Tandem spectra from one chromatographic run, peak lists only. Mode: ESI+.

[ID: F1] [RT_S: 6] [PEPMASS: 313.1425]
91.057 [59%];
128.952 [10%];
149.021 [100%];
190.993 [7%];
205.082 [21%];
205.089 [5%];
313.142 [68%]
END

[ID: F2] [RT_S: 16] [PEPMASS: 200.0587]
54.985 [5%];
71.950 [2%];
98.973 [100%];
99.006 [5%];
139.997 [12%];
158.975 [3%];
158.996 [7%];
159.027 [13%];
200.060 [4%]
END

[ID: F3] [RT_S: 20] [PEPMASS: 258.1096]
86.098 [5%];
104.111 [47%];
125.001 [27%];
139.914 [5%];
166.060 [5%];
167.071 [13%];
184.072 [8%];
184.088 [12%];
215.056 [11%];
258.113 [100%]
END

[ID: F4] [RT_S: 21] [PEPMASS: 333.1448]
96.920 [4%];
114.892 [3%];
135.007 [26%];
136.940 [100%];
168.950 [33%];
234.917 [73%];
255.119 [10%];
274.126 [9%];
274.957 [9%];
301.111 [23%]
END

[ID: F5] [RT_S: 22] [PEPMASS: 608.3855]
104.111 [5%];
112.898 [9%];
114.888 [6%];
278.900 [9%];
294.862 [9%];
510.255 [9%];
526.217 [43%];
526.269 [9%];
591.357 [28%];
608.382 [100%]
END

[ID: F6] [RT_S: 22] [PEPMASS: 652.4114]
87.044 [14%];
112.897 [48%];
292.875 [60%];
307.019 [19%];
322.714 [13%];
456.876 [32%];
464.955 [8%];
472.860 [16%];
554.860 [100%];
635.364 [19%]
END

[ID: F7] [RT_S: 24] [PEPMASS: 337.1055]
112.893 [8%];
114.894 [8%];
136.939 [12%];
136.980 [7%];
138.936 [17%];
172.903 [6%];
173.058 [3%];
238.918 [8%];
254.870 [4%];
337.107 [100%]
END

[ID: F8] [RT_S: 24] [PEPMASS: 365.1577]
112.898 [5%];
136.939 [5%];
150.975 [4%];
166.950 [13%];
168.950 [8%];
266.922 [8%];
283.005 [4%];
283.057 [4%];
307.005 [8%];
365.157 [100%]
END

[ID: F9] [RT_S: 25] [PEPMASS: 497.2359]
136.940 [25%];
166.953 [4%];
218.943 [14%];
234.919 [15%];
300.949 [6%];
316.919 [22%];
332.895 [5%];
332.957 [6%];
398.927 [9%];
497.238 [100%]
END

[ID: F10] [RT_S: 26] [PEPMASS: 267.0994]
267.074 [100%];
267.094 [39%];
267.110 [72%];
267.131 [8%];
267.173 [11%]
END

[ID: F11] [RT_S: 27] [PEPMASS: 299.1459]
69.041 [26%];
130.941 [78%];
135.009 [18%];
135.084 [70%];
136.093 [18%];
147.070 [32%];
165.075 [20%];
187.005 [100%];
271.132 [26%];
282.136 [39%]
END

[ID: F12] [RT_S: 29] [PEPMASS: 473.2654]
59.065 [13%];
136.940 [1%];
234.912 [2%];
409.174 [3%];
473.268 [100%]
END

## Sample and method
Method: positive ion mode
Run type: pooled QC
Data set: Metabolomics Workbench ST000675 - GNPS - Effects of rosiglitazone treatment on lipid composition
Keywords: Metabolomics Workbench, ST000675, MS analysis
